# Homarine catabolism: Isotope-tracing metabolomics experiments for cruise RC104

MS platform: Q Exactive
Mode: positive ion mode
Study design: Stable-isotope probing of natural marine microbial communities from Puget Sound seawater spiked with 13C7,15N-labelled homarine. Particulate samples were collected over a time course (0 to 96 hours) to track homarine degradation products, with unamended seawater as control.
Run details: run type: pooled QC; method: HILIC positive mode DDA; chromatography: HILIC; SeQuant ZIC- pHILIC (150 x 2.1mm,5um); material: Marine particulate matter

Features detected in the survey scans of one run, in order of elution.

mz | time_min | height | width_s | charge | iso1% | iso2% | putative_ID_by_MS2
176.0918 | 11.05 | 1.6e5 | 23 | 1 | 11 | - | C7H14NO4+
168.0900 | 11.05 | 1.4e5 | 23 | - | - | - |
347.1448 | 11.05 | 1.3e5 | 21 | 1 | 17 | - | Porphyra-334, C14H22N2O8 [M+H]+
168.0963 | 11.07 | 7.5e4 | 23 | - | - | - |
252.1441 | 11.09 | 8.1e6 | 16 | 1 | 11 | 1 | C10H22NO6+
198.0107 | 11.09 | 6.4e5 | 67 | - | - | - |
200.0077 | 11.09 | 2.1e5 | 45 | - | - | - |
174.9947 | 11.09 | 8.8e4 | 51 | - | - | - |
209.9873 | 11.11 | 1.8e5 | 63 | 1 | 6 | 64 |
300.1315 | 11.11 | 1.1e5 | 20 | 1 | 9 | - |
154.9803 | 11.11 | 1.0e5 | 71 | - | - | - |
115.9577 | 11.13 | 1.2e5 | 61 | - | - | - |
156.9841 | 11.17 | 5.3e5 | 66 | 1 | 4 | 30 |
152.9832 | 11.17 | 1.3e5 | 76 | - | - | - |
168.9607 | 11.17 | 1.0e5 | 68 | - | - | - |
170.9578 | 11.17 | 7.3e4 | 63 | - | - | - |
95.0443 | 11.20 | 8.8e4 | 336 | 1 | 10 | - |
120.0658 | 11.24 | 1.6e5 | 21 | 1 | 4 | - |
179.0737 | 11.27 | 3.2e6 | 17 | 1 | 7 | 4 | C7H14O3S [M+H]+
141.0065 | 11.27 | 2.0e5 | 35 | 1 | 4 | 39 |
104.1074 | 11.29 | 1.4e6 | 15 | 1 | 5 | - | C5H14NO+
182.0330 | 11.29 | 5.7e5 | 84 | 1 | 6 | 46 |
117.0549 | 11.29 | 2.3e5 | 14 | 1 | 7 | - |
159.0171 | 11.29 | 8.7e4 | 46 | - | - | - |
82.0144 | 11.31 | 8.5e4 | 15 | - | - | - |
245.1132 | 11.34 | 2.2e6 | 17 | 1 | 11 | 1 |
90.0919 | 11.36 | 9.4e5 | 24 | 1 | 4 | - |
214.9745 | 11.36 | 7.4e4 | 6 | - | - | - |
122.0967 | 11.38 | 4.8e5 | 199 | - | - | - |
258.1102 | 11.43 | 2.2e6 | 15 | 1 | 9 | 1 | C8H21NO6P+
132.0769 | 11.43 | 1.0e6 | 17 | 1 | 4 | - |
125.0380 | 11.43 | 6.7e5 | 195 | 1 | 4 | - |
193.0531 | 11.43 | 1.8e5 | 22 | 1 | 8 | - | C7H13O4S+
62.0608 | 11.43 | 1.7e5 | 203 | - | - | - |
90.0555 | 11.45 | 7.1e5 | 15 | 1 | 4 | - |
159.0765 | 11.50 | 9.0e5 | 15 | 1 | 6 | - | 5-hydroxyectoine, C6H10N2O3 [M+H]+
124.0413 | 11.50 | 6.0e5 | 195 | - | - | - |
104.0710 | 11.50 | 3.2e5 | 11 | - | - | - |
123.0405 | 11.52 | 4.6e6 | 195 | 1 | 4 | - |
148.0427 | 11.52 | 1.4e5 | 14 | 1 | 5 | 5 | C5H10NO2S+
82.0144 | 11.52 | 1.2e5 | 17 | - | - | - |
209.0480 | 11.54 | 1.0e6 | 18 | 1 | 7 | 4 |
126.0221 | 11.57 | 6.0e5 | 20 | - | - | - |
164.0669 | 11.61 | 3.2e6 | 195 | 1 | 6 | 14 |
165.0678 | 11.61 | 4.0e5 | 194 | - | - | - |
143.0485 | 11.61 | 1.6e5 | 196 | - | - | - |
130.0472 | 11.64 | 1.2e5 | 18 | - | - | - |
104.0710 | 11.69 | 2.8e5 | 14 | - | - | - |
82.0144 | 11.69 | 1.2e5 | 14 | - | - | - |
282.1184 | 11.71 | 8.2e4 | 14 | 1 | 12 | - | C10H20NO8+
183.0286 | 11.71 | 7.4e4 | 184 | - | - | - |
120.0658 | 11.76 | 1.2e5 | 19 | - | - | - |
333.1292 | 11.81 | 1.0e6 | 17 | 1 | 14 | - |
197.0085 | 11.81 | 3.7e5 | 185 | - | - | - |
181.0309 | 11.81 | 2.8e5 | 185 | - | - | - |
313.0002 | 11.81 | 8.2e4 | 185 | - | - | - |
147.0765 | 11.85 | 1.4e6 | 17 | 1 | 5 | 1 | Glutamine, C5H10N2O3 [M+H]+
130.0500 | 11.85 | 8.9e5 | 17 | 1 | 6 | - |
84.0450 | 11.85 | 1.8e5 | 17 | 1 | 6 | - |
132.1020 | 11.88 | 1.2e5 | 16 | 1 | 8 | - |
82.0144 | 11.92 | 1.2e5 | 8 | - | - | - |
231.9830 | 11.97 | 8.6e4 | 61 | - | - | - |
360.1500 | 12.02 | 8.3e4 | 24 | - | - | - |
90.0555 | 12.07 | 1.6e5 | 16 | 1 | 5 | - |
133.0609 | 12.07 | 8.4e4 | 19 | - | - | - |
86.0606 | 12.14 | 1.1e5 | 20 | - | - | - |
87.0446 | 12.14 | 7.4e4 | 14 | - | - | - |
104.0710 | 12.16 | 7.7e5 | 21 | 1 | 4 | - | gamma-Aminobutyric acid, C4H9NO2 [M+H]+
82.0144 | 12.21 | 1.1e5 | 29 | - | - | - |
76.0400 | 12.33 | 1.1e5 | 17 | - | - | - |
106.0503 | 12.35 | 1.9e5 | 17 | 1 | 5 | - |
216.0632 | 12.38 | 2.1e5 | 16 | 1 | 8 | - |
102.0343 | 12.38 | 1.3e5 | 230 | - | - | - |
148.0604 | 12.40 | 4.8e6 | 17 | 1 | 7 | 1 | glutamic acid, C5H9NO4 [M+H]+
130.0500 | 12.40 | 1.0e6 | 17 | 1 | 6 | 1 |
84.0450 | 12.40 | 6.0e5 | 19 | 1 | 6 | 3 |
154.0743 | 12.40 | 3.3e5 | 17 | - | - | - |
153.0772 | 12.40 | 2.7e5 | 17 | - | - | - |
149.0575 | 12.40 | 2.3e5 | 17 | 1 | 14 | 10 |
102.0554 | 12.40 | 2.0e5 | 17 | 1 | 8 | - |
227.0339 | 12.40 | 1.1e5 | 19 | 1 | 11 | - |
252.0829 | 12.40 | 9.6e4 | 19 | - | - | - |
211.0564 | 12.40 | 9.2e4 | 19 | 1 | 13 | 18 |
151.0705 | 12.40 | 7.3e4 | 14 | - | - | - |
184.0734 | 12.52 | 1.8e6 | 17 | 1 | 5 | 1 | C5H15NO4P [M]+
82.0144 | 12.52 | 1.1e5 | 6 | - | - | - |
176.1031 | 12.57 | 1.3e5 | 16 | 1 | 8 | - | Citrulline, C6H13N3O3 [M+H]+
336.0958 | 12.59 | 1.4e5 | 17 | 1 | 9 | 6 |
134.0449 | 12.71 | 2.9e5 | 19 | - | - | - | C4H7NO4 [M+H]+
139.0179 | 12.78 | 2.9e6 | 196 | - | - | - |
98.9846 | 12.83 | 1.1e5 | 19 | - | - | - |
173.0210 | 12.88 | 9.0e4 | 20 | - | - | - |
82.0144 | 12.95 | 1.0e5 | 13 | - | - | - |
142.0518 | 12.98 | 1.3e5 | 196 | - | - | - |
434.1868 | 13.00 | 7.9e4 | 18 | 1 | 18 | - | C15H32NO13+
140.0212 | 13.07 | 1.3e5 | 194 | - | - | - |
100.0248 | 13.12 | 1.2e5 | 194 | - | - | - |
82.0144 | 13.12 | 1.1e5 | 13 | - | - | - |
180.0445 | 13.20 | 3.9e5 | 198 | 1 | 8 | - |
82.0144 | 13.32 | 1.0e5 | 19 | - | - | - |
82.0144 | 13.66 | 1.0e5 | 13 | - | - | - |
116.0022 | 13.68 | 1.3e5 | 188 | - | - | - |
97.9918 | 13.71 | 1.4e6 | 196 | - | - | - |
135.0475 | 13.75 | 5.0e5 | 6 | - | - | - |
118.0865 | 13.75 | 2.4e5 | 6 | - | - | - |
132.1020 | 13.75 | 8.1e4 | 6 | - | - | - |
82.0144 | 13.92 | 1.0e5 | 29 | - | - | - |
195.9745 | 13.97 | 1.0e5 | 110 | - | - | - |
171.9594 | 13.97 | 9.2e4 | 184 | - | - | - |
155.9819 | 14.05 | 1.7e5 | 185 | - | - | - |
122.0065 | 14.23 | 1.6e5 | 185 | - | - | - |
82.0144 | 14.31 | 9.0e4 | 5 | - | - | - |
259.1475 | 14.45 | 1.6e5 | 150 | 1 | 14 | - |
224.9790 | 14.45 | 1.0e5 | 6 | - | - | - |
215.0809 | 14.50 | 8.0e4 | 4 | - | - | - |
204.9949 | 14.56 | 7.2e4 | 8 | - | - | - |
144.9822 | 14.58 | 1.4e5 | 344 | 1 | 5 | 45 |
137.9831 | 14.61 | 1.6e5 | 24 | - | - | - |
133.0278 | 14.63 | 1.0e7 | 16 | 1 | 0 | 5 |
248.0216 | 14.63 | 6.4e6 | 15 | 1 | 0 | 9 |
363.0154 | 14.63 | 1.8e6 | 13 | - | - | - |
478.0094 | 14.63 | 1.2e6 | 13 | 1 | 4 | 18 |
244.0237 | 14.63 | 9.9e5 | 31 | 1 | 4 | - |
260.0012 | 14.63 | 7.8e5 | 31 | 1 | 6 | 5 |
202.9971 | 14.63 | 6.0e5 | 34 | 1 | 4 | 2 |
391.9582 | 14.63 | 4.4e5 | 20 | 1 | 14 | 23 |
822.9913 | 14.63 | 3.1e5 | 13 | 1 | 26 | 32 |
481.9033 | 14.63 | 3.0e5 | 17 | 1 | 4 | 19 |
317.9909 | 14.63 | 2.5e5 | 21 | - | - | - |
365.0113 | 14.63 | 2.5e5 | 12 | - | - | - |
596.8972 | 14.63 | 1.9e5 | 16 | 1 | 4 | 23 |
236.9852 | 14.63 | 1.3e5 | 31 | - | - | - |
407.9358 | 14.63 | 1.3e5 | 17 | - | - | - |
338.3416 | 14.63 | 1.2e5 | 238 | - | - | - | FA 22:1 amide, C22H43NO [M+H]+
245.0243 | 14.63 | 1.1e5 | 31 | - | - | - |
810.9076 | 14.63 | 9.5e4 | 12 | - | - | - |
294.9750 | 14.63 | 9.4e4 | 19 | 1 | 9 | - |
203.9980 | 14.63 | 8.5e4 | 30 | 1 | 14 | - |
134.0248 | 14.63 | 8.3e4 | 15 | - | - | - |
249.0213 | 14.63 | 8.2e4 | 13 | - | - | - |
460.9827 | 14.63 | 7.3e4 | 12 | - | - | - |
593.0033 | 14.65 | 1.4e6 | 12 | 1 | 6 | 20 |
230.9951 | 14.65 | 1.4e6 | 13 | - | - | - |
707.9973 | 14.65 | 8.3e5 | 12 | 1 | 10 | 26 |
465.9258 | 14.65 | 5.6e5 | 17 | 1 | 16 | 28 |
292.9419 | 14.65 | 4.7e5 | 24 | 1 | 2 | 11 |
218.9747 | 14.65 | 4.7e5 | 34 | 1 | 4 | 5 |
276.9644 | 14.65 | 4.7e5 | 24 | 1 | 12 | 14 |
366.9093 | 14.65 | 3.7e5 | 19 | 1 | 3 | 14 |
333.9684 | 14.65 | 2.5e5 | 23 | 1 | 6 | - |
221.0077 | 14.65 | 2.3e5 | 34 | 1 | 4 | 14 |
580.9197 | 14.65 | 2.2e5 | 17 | 1 | 17 | 37 |
695.9136 | 14.65 | 1.7e5 | 17 | 1 | 21 | 46 |
252.9769 | 14.65 | 1.3e5 | 24 | - | - | - |
111.0394 | 14.65 | 1.3e5 | 31 | - | - | - |
232.9909 | 14.65 | 1.3e5 | 15 | - | - | - |
711.8911 | 14.65 | 1.0e5 | 17 | 1 | 8 | 34 |
575.9770 | 14.65 | 1.0e5 | 12 | - | - | - |
134.0271 | 14.65 | 7.2e4 | 17 | - | - | - |
350.9317 | 14.67 | 1.6e5 | 21 | 1 | 16 | 22 |
60.0645 | 14.67 | 1.4e5 | 33 | - | - | - |
60.0452 | 14.67 | 1.1e5 | 40 | - | - | - |
246.0214 | 14.70 | 1.3e5 | 33 | - | - | - |
122.5473 | 14.70 | 1.2e5 | 282 | - | - | - |
204.9949 | 14.81 | 8.0e4 | 8 | - | - | - |
215.0809 | 15.06 | 8.5e4 | 10 | - | - | - |
82.0144 | 15.21 | 8.0e4 | 16 | - | - | - |
181.0309 | 15.28 | 8.0e4 | 14 | - | - | - |
224.9791 | 15.30 | 1.0e5 | 69 | 1 | 13 | - |
82.0144 | 15.64 | 8.8e4 | 26 | - | - | - |
82.0144 | 15.84 | 8.5e4 | 8 | - | - | - |
82.0144 | 15.96 | 9.0e4 | 7 | - | - | - |
62.0608 | 16.65 | 9.6e4 | 37 | - | - | - |
82.0144 | 16.68 | 9.2e4 | 40 | - | - | - |
97.9918 | 16.77 | 1.3e6 | 37 | - | - | - |
82.0143 | 16.77 | 9.6e4 | 7 | - | - | - |
95.0496 | 16.77 | 7.7e4 | 11 | - | - | - |
133.0972 | 16.77 | 7.6e4 | 27 | - | - | - |
82.0143 | 16.87 | 1.0e5 | 10 | - | - | - |
197.0085 | 16.94 | 2.7e5 | 501 | - | - | - |
95.0496 | 16.99 | 8.2e4 | 10 | - | - | - |
72.0815 | 17.01 | 3.8e5 | 560 | - | - | - |
87.0922 | 17.04 | 3.9e5 | 271 | - | - | - |
82.0144 | 17.09 | 8.9e4 | 25 | - | - | - |
95.0496 | 17.25 | 7.7e4 | 12 | - | - | - |
95.0496 | 17.52 | 7.4e4 | 16 | - | - | - |
92.0374 | 17.54 | 2.4e5 | 259 | - | - | - |
83.0610 | 17.57 | 1.6e6 | 340 | - | - | - |
95.0496 | 17.69 | 7.5e4 | 14 | - | - | - |
82.0143 | 17.81 | 9.0e4 | 16 | - | - | - |
82.0143 | 17.88 | 8.0e4 | 6 | - | - | - |
95.0496 | 17.88 | 7.8e4 | 13 | - | - | - |
181.0308 | 18.02 | 1.5e5 | 423 | - | - | - |
82.0143 | 18.04 | 8.7e4 | 14 | - | - | - |
62.0608 | 18.04 | 8.3e4 | 417 | - | - | - |
95.0496 | 18.17 | 8.7e4 | 13 | - | - | - |
82.0143 | 18.36 | 8.2e4 | 13 | - | - | - |
95.0496 | 18.48 | 8.8e4 | 19 | - | - | - |
82.0144 | 18.50 | 9.1e4 | 10 | - | - | - |
95.0496 | 18.57 | 1.0e5 | 21 | - | - | - |
